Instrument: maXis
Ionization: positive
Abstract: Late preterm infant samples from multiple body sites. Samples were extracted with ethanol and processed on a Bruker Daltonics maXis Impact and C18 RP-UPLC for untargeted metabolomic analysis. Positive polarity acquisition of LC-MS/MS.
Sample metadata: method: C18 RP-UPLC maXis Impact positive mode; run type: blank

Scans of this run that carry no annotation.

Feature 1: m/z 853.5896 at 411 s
853.592 100
233.079 2

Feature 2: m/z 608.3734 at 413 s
605.424 100
133.086 60
606.436 48
337.109 36
337.207 34
451.232 32
495.262 30
407.204 30
166.093 22
177.113 22
389.098 21
144.079 21
165.089 19
399.077 19
89.060 19
149.060 18
247.205 17

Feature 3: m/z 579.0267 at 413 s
337.107 100
338.110 48
366.145 44
451.227 43
267.159 42
177.115 41
144.076 39
133.087 38
247.208 38
89.062 37
365.139 35
261.109 35
576.288 31
262.115 27
495.259 25
337.205 24
149.062 24
299.150 23

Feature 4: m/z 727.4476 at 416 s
727.442 100
133.086 8
247.205 7
177.114 5
724.430 5
291.232 4
166.091 4
724.938 4
89.061 4
144.076 3
121.065 3
407.205 3
221.139 2
147.080 2
248.206 2
451.235 2
232.131 2
124.082 2

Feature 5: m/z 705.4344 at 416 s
705.430 100
365.139 29
133.087 10
407.062 8
177.114 6
247.206 6
89.060 5
702.926 5
291.233 5
702.417 4
409.055 4
366.141 4
337.106 3
121.066 3
408.064 3
144.079 3
337.202 2
703.426 2

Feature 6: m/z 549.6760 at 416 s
337.107 100
338.110 37
337.204 16
473.349 14
547.388 13
233.078 12
144.078 8
247.212 7
89.060 7
184.074 6
147.083 6
407.205 6
451.233 5
337.069 5
133.085 5
547.296 4

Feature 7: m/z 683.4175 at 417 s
683.415 100
366.141 23
365.138 21
337.105 11
338.110 10
133.086 9
680.912 6
680.405 6
247.206 6
89.062 5
177.115 4
367.145 4
121.065 3
291.235 3
681.419 3
605.423 3
124.080 3
339.115 3

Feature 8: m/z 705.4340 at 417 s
705.431 100
365.138 20
133.086 8
407.059 7
247.208 6
605.430 6
89.060 5
144.079 4
291.235 4
702.424 4
366.143 4
177.113 3
702.921 3
389.045 2
703.433 2
702.353 2
606.436 2
409.061 2

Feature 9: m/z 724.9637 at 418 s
133.086 100
177.111 51
247.205 48
291.233 31
188.105 30
89.062 29
721.476 29
87.047 29
407.200 26
649.457 23
451.227 23
144.079 20
337.104 19
166.088 18
165.090 18
495.257 18
121.066 14
722.475 14

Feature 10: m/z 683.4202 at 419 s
683.417 100
366.141 37
365.140 32
337.107 25
338.109 17
367.146 7
177.112 6
133.088 6
680.917 6
680.403 5
247.206 4
605.433 3
89.062 3
291.231 3
175.098 3
339.112 3
144.077 2
371.169 2

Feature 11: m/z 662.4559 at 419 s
662.458 100
89.060 4
337.104 4
133.085 4
247.207 3
658.893 2
660.392 2
365.139 2
177.111 2
659.389 2
121.064 1
144.079 1

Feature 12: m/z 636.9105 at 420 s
157.123 100
133.086 79
89.061 66
291.233 59
177.111 52
99.082 49
247.210 49
337.105 49
407.204 36
451.237 31
633.427 30
147.082 29
121.065 28
115.074 27
495.266 27
166.090 25
338.116 24
144.078 23

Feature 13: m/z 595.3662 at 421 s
595.362 100
592.357 9
407.058 9
592.854 7
247.207 7
517.374 5
593.353 5
177.113 4
133.086 4
89.061 4
165.093 3
121.068 3
337.103 3
285.068 2
291.239 2
124.080 2
407.201 2
451.234 2

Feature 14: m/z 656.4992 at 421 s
338.110 100
339.112 61
337.107 60
157.121 15
133.088 15
561.398 13
99.083 9
577.366 8
340.116 8
177.113 8
115.076 8
267.052 7
407.056 6
653.407 6

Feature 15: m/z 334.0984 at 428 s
149.060 100
105.034 31
150.064 15
215.023 15
197.015 8
285.064 5
179.003 5

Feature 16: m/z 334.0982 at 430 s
149.060 100
105.034 43
215.025 15
179.000 8
197.013 6
150.063 5

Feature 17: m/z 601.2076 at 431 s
601.208 100
381.097 23
233.081 18
407.059 9
479.170 8
365.137 7
382.093 4
149.058 3
234.082 3
599.395 3
337.110 2
389.052 2
177.114 2
133.088 2
285.068 2
268.061 2
389.097 2
408.060 1

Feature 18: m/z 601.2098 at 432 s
601.210 100
381.097 21
233.079 19
479.168 11
407.058 7
133.085 5
365.136 4
382.100 4
261.110 3
337.109 3
480.178 3
89.061 3
234.079 3
177.111 2
215.022 2
285.063 2
389.041 1
149.062 1

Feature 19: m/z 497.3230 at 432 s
497.324 100
494.316 14
494.816 9
285.063 7
89.061 7
197.013 7
494.572 7
495.326 7
433.200 6
267.054 6

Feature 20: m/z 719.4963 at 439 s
719.496 100
337.109 2
717.467 1
365.135 1

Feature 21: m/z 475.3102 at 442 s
473.349 100
475.311 56
472.299 8
472.804 7
133.085 4

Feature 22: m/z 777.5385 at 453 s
777.540 100
465.221 2
337.106 1
157.122 1
707.486 1
708.497 1
774.511 1

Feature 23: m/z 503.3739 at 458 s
105.071 100
501.380 71
249.112 30
119.049 13
121.065 9
111.043 5
106.075 5
117.091 5
129.053 4

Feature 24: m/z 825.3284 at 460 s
511.212 100
512.215 33
337.106 14
513.219 5

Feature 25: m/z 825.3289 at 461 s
511.213 100
512.216 33
337.106 14
513.219 6

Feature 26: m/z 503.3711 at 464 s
501.378 100
105.071 25
119.049 11
337.106 6
249.113 5
106.073 4
113.060 4

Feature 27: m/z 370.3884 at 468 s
324.327 100
325.330 23
370.389 6

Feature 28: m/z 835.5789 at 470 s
835.581 100
157.122 1
337.106 1

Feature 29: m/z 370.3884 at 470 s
324.327 100
325.331 27
370.389 4

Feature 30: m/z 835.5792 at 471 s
835.580 100
337.104 1

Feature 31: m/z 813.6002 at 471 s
157.123 100
99.082 28
115.076 16
810.565 11
158.125 8
337.106 6
809.566 6
175.132 6
117.092 5
215.162 5
184.073 4
326.386 4
233.177 4

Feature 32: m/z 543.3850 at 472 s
337.107 100
117.093 24
313.207 12
175.133 11
89.063 10
338.109 10

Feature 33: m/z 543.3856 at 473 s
337.105 100
117.089 19
89.062 16
447.294 15
175.129 13

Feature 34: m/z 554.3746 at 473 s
554.377 100
551.362 4
551.865 3
552.362 3
337.104 2

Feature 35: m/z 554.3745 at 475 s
554.376 100
337.102 5
407.059 3
551.875 2

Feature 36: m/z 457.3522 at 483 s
457.353 100
455.354 16
421.350 9
149.060 6
105.035 2
337.102 2
437.346 2
422.349 2
133.101 2

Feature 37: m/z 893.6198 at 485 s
893.621 100
157.124 2
337.106 1
365.133 1

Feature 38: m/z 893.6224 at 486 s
893.622 100
157.124 1
337.106 1
889.658 1

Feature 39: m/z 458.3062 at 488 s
458.305 100
149.060 26
197.014 16
105.033 15
337.105 11

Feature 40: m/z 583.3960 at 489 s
583.397 100
337.104 6
267.160 2
117.092 2
580.394 2

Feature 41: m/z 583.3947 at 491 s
583.396 100
337.108 8
267.156 7
365.136 4
558.016 4
505.327 3
389.253 3
580.379 3

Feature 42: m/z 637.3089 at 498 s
581.246 100
637.308 38
393.087 37
582.248 31
525.182 30
337.024 28
526.185 8
147.117 6
394.091 6
583.250 5
469.118 5

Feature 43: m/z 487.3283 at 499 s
487.327 100
484.819 3

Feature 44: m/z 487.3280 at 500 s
487.327 100
487.223 2

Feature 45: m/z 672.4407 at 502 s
672.438 100
133.087 6
670.439 5
89.061 4
177.111 4
144.077 3
670.939 3
337.107 2
669.445 2
188.106 2
377.214 2
283.261 1
669.926 1
377.182 1
670.371 1

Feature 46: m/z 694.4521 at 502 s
694.453 100
691.501 10
692.504 6
177.112 3
133.086 3
337.102 3
691.428 3
89.061 2
637.309 2
144.078 2
188.102 2
659.300 2
333.196 1
166.090 1

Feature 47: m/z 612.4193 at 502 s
612.416 100
609.344 3
337.105 2
117.091 2
610.351 2
389.246 2
610.438 2

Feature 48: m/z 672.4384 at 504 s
672.438 100
670.443 22
133.085 4
144.078 4
89.060 3
188.102 3
337.109 3
177.111 3
166.088 2
669.427 2
669.331 2
628.411 2
606.417 2

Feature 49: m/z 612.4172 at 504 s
612.418 100
609.338 7
337.102 5
447.299 3
117.094 3
610.349 3
157.123 3
133.089 2
175.133 2

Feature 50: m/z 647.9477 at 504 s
337.105 100
338.108 12

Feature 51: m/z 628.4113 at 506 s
628.413 100
133.086 5
144.078 5
625.037 4
337.105 4
177.112 3
625.413 3
89.059 2
626.403 1
333.188 1

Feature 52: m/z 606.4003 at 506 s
606.400 100
177.112 5
603.444 5
133.086 5
337.106 4
365.137 3
89.062 3
144.079 3
166.090 2
377.215 2
221.140 2
421.240 2
447.301 2
603.894 1
188.099 1
604.435 1
261.113 1
604.402 1

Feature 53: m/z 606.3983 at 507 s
606.398 100
365.136 5
89.060 4
177.113 4
337.098 3
133.084 3
366.141 2
261.112 2
603.435 2
144.077 2
377.213 2
188.105 2
289.163 2
603.883 1

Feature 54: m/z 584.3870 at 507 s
584.385 100
133.085 5
89.061 3
582.383 3
177.113 2
581.381 2
337.105 2
289.158 2
124.080 1
144.079 1

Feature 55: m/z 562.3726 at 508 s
562.372 100
337.102 6
559.420 5
89.061 4
133.086 4
560.428 3
560.369 3
144.077 3
560.141 2
559.860 2
333.190 2
166.089 2
365.135 2
377.213 2
87.045 2
559.365 2
421.242 2
177.113 2

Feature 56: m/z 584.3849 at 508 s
584.385 100
133.086 8
337.105 6
177.113 4
89.059 3
377.215 3
267.157 2
558.013 2
581.389 2
333.191 2

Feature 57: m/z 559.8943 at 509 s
89.061 100
133.086 97
177.116 55
337.102 45
144.077 41
338.108 29

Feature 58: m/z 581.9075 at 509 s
337.106 100
133.087 71
177.115 52
265.141 28
267.133 28

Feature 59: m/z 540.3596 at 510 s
540.358 100
538.362 25
133.083 3
89.059 3
337.109 3

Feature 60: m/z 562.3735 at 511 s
562.373 100
337.108 9
89.061 6
365.137 5
133.085 4

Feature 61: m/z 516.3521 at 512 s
516.349 100
495.328 3
89.061 3
495.827 2
149.059 2
337.109 2

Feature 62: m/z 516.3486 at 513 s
516.347 100
157.123 2
495.822 2
337.112 2
429.283 1
513.346 1
495.332 1

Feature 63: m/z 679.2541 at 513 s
365.137 100
337.105 47
366.140 22
338.107 9

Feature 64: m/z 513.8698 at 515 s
157.122 100
337.106 92
495.318 65

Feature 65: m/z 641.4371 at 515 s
641.439 100
337.104 5

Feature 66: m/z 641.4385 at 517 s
641.437 100
337.102 6
117.091 5
505.327 3
365.140 3
175.133 2

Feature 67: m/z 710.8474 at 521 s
365.135 100
366.140 32
337.105 29
117.091 19
108.085 17
175.134 13
505.339 8
87.044 8
115.075 8
233.173 7
166.129 7
101.099 7
338.108 7
708.520 6
389.255 6
157.119 6
367.148 6
186.123 5

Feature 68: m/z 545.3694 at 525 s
545.369 100
337.105 12
338.107 3
233.077 3
157.122 2
524.344 2
524.845 1
365.134 1

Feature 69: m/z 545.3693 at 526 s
545.369 100
337.104 6
157.124 3
524.346 2
338.111 1
543.302 1
115.075 1
215.164 1

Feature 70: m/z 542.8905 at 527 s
337.103 100
157.123 74
524.353 34
115.076 26
524.853 24
215.163 21

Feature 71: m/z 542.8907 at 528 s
337.104 100
157.122 62
524.344 54
524.851 23
429.280 23

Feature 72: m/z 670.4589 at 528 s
670.460 100
175.133 4
117.092 3
337.101 2
186.124 2
389.251 1

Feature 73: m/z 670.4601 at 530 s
670.460 100
337.102 4
365.139 4
175.133 2
447.291 2
389.248 2
117.093 2
311.292 2
81.033 2

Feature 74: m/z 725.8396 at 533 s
725.836 100
496.330 7
409.271 7
467.309 6
337.101 5
438.290 5
175.133 5
679.462 5
563.377 5
117.092 5
157.121 4
525.859 4
525.342 4
447.287 4
554.368 4
680.465 3
99.081 3
233.174 3
